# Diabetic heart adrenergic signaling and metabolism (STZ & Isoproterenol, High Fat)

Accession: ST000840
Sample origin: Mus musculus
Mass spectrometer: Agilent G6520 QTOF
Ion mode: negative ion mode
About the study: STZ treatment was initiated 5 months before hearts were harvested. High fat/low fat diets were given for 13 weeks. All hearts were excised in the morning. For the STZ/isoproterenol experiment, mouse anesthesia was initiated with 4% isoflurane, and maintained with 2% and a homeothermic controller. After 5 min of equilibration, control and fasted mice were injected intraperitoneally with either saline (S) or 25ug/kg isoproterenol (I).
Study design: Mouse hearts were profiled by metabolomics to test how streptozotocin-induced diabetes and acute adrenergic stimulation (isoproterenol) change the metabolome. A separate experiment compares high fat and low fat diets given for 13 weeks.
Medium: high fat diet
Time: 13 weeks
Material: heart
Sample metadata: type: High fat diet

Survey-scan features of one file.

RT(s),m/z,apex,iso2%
537,649.037,8.8e2,-
538,775.044,2.0e3,-
538,1073.091,1.4e3,-
538,1025.062,1.3e3,-
539,74.024,1.0e3,-
540,586.212,8.7e2,-
540,1084.583,8.3e2,-
541,130.084,9.2e2,-
541,1146.592,8.8e2,52
541,1159.983,8.7e2,-
541,220.061,8.3e2,-
542,959.587,1.4e3,-
543,121.027,1.6e3,-
544,790.492,1.9e3,-
544,630.167,1.2e3,-
544,934.014,8.6e2,-
544,1083.591,8.4e2,-
544,538.996,8.3e2,-
545,1168.066,3.6e3,51
545,525.019,1.3e3,-
546,461.199,2.2e3,-
546,265.042,1.4e3,-
547,1190.052,2.4e3,50
547,363.069,1.3e3,-
547,223.071,9.7e2,-
547,142.047,8.2e2,-
548,809.003,1.3e3,-
548,274.995,8.1e2,-
549,911.548,4.6e3,26
549,206.007,2.3e3,-
549,558.979,2.1e3,35
549,790.499,2.0e3,-
549,889.545,1.0e3,-
549,143.972,9.0e2,-
549,592.862,8.5e2,-
549,984.987,8.5e2,-
550,689.999,4.0e3,44
550,1087.018,3.2e3,38
550,292.981,1.7e3,-
550,310.991,1.4e3,-
550,830.983,1.1e3,-
550,816.552,9.3e2,-
550,834.515,8.4e2,-
551,962.006,3.5e3,39
551,1108.999,2.3e3,45
551,580.960,2.0e3,-
551,145.986,1.2e3,-
551,630.162,1.2e3,-
551,985.986,1.0e3,-
551,793.541,9.8e2,-
552,983.984,3.8e3,-
552,173.114,2.2e3,-
552,285.094,8.7e2,-
553,775.535,4.1e3,-
553,163.997,3.8e3,-
553,1005.967,3.1e3,-
553,727.955,1.3e3,-
553,433.967,1.2e3,-
553,1007.969,1.2e3,-
553,1152.963,1.1e3,-
553,572.472,1.1e3,-
553,771.936,1.1e3,-
553,699.462,9.6e2,-
553,615.068,9.5e2,-
554,733.035,2.4e3,-
554,1179.522,1.5e3,-
554,286.098,1.5e3,-
554,889.541,1.0e3,-
555,328.957,3.9e3,-
555,622.945,3.4e3,-
555,754.088,2.3e3,-
555,937.988,2.2e3,-
555,468.075,2.2e3,-
555,769.939,2.0e3,-
555,790.991,1.8e3,-
555,842.567,1.2e3,-
555,916.932,1.2e3,-
555,922.142,1.1e3,-
555,880.025,1.1e3,-
555,592.857,9.3e2,-
555,777.540,9.0e2,-
556,468.078,2.1e3,-
556,461.029,1.9e3,-
556,624.942,1.7e3,-
556,308.026,1.2e3,-
557,607.094,4.4e3,-
557,643.997,3.0e3,62
557,812.047,1.5e3,51
557,533.909,1.5e3,-
557,286.094,1.4e3,-
557,808.500,1.3e3,-
557,395.099,1.2e3,-
557,844.548,1.2e3,-
557,701.958,1.1e3,-
557,535.903,1.1e3,-
557,158.078,1.1e3,-
557,146.169,8.3e2,-
558,321.079,3.6e3,-
558,775.149,2.1e3,-
558,535.909,1.3e3,-
558,615.061,9.6e2,-
558,455.024,8.2e2,-
558,869.999,8.2e2,-
559,644.001,3.1e3,-
559,600.485,1.9e3,-
559,833.102,1.8e3,-
559,386.914,1.5e3,-
559,354.025,1.4e3,-
559,489.127,1.3e3,-
560,599.490,2.1e3,-
560,556.960,1.7e3,-
560,183.013,1.4e3,-
560,364.115,1.2e3,-
560,327.226,9.5e2,-
561,665.052,3.4e3,47
561,520.057,2.8e3,-
561,504.067,1.3e3,-
561,725.009,1.3e3,-
561,379.037,1.2e3,-
561,285.092,1.1e3,-
561,703.956,1.0e3,-
561,179.021,1.0e3,-
561,835.102,8.2e2,-
562,352.008,4.2e3,-
562,407.969,3.5e3,-
562,482.152,2.7e3,-
562,409.966,2.4e3,-
562,175.082,2.2e3,-
562,395.091,1.9e3,-
562,554.964,1.8e3,-
562,1054.583,1.8e3,-
562,180.015,9.8e2,-
562,360.229,8.5e2,-
562,284.260,8.1e2,-
563,329.080,2.0e3,-
563,746.063,1.5e3,-
563,688.104,1.4e3,-
563,723.009,1.3e3,-
563,891.061,1.0e3,-
563,912.110,9.7e2,-
563,149.030,9.5e2,-
563,315.038,9.2e2,-
563,67.029,8.8e2,-
564,598.487,4.7e3,-
564,482.085,3.5e3,-
564,576.016,3.2e3,-
564,796.198,1.4e3,-
564,400.091,1.4e3,-
564,671.185,1.3e3,-
564,351.061,1.3e3,-
564,351.013,1.2e3,-
564,893.056,1.0e3,-
565,686.108,3.7e3,-
565,541.120,3.2e3,-
565,431.019,2.9e3,27
565,978.637,2.7e3,-
565,597.074,2.5e3,-
565,578.014,2.1e3,-
565,599.073,1.9e3,-
565,744.066,1.8e3,-
565,150.015,1.6e3,-
565,486.981,1.2e3,-
565,709.161,1.1e3,-
565,708.086,1.0e3,-
565,374.059,9.6e2,-
565,729.142,9.5e2,-
565,633.975,9.3e2,-
565,802.547,8.3e2,-
566,393.047,4.6e3,-
566,649.214,4.3e3,-
566,429.022,3.9e3,-
566,1053.582,2.8e3,-
566,561.093,2.6e3,-
566,707.165,2.3e3,-
566,132.083,1.9e3,-
566,232.043,1.9e3,-
566,547.092,1.6e3,-
566,854.157,1.4e3,-
566,510.182,9.7e2,-
567,503.137,4.3e3,-
567,599.067,2.3e3,-
567,650.132,1.6e3,-
567,657.567,1.0e3,-
567,657.029,9.8e2,-
567,767.117,9.6e2,-
567,1111.541,9.1e2,-
568,525.119,2.0e3,-
568,260.974,1.9e3,-
568,765.119,1.5e3,-
568,486.977,1.2e3,-
568,467.925,1.1e3,-
568,619.053,1.0e3,-
568,802.020,8.5e2,-
569,249.041,4.6e3,-
569,504.063,1.2e3,-
569,635.972,1.0e3,-
569,1159.974,9.1e2,-
569,284.263,8.2e2,-
570,263.024,1.4e3,-
570,262.972,1.3e3,-
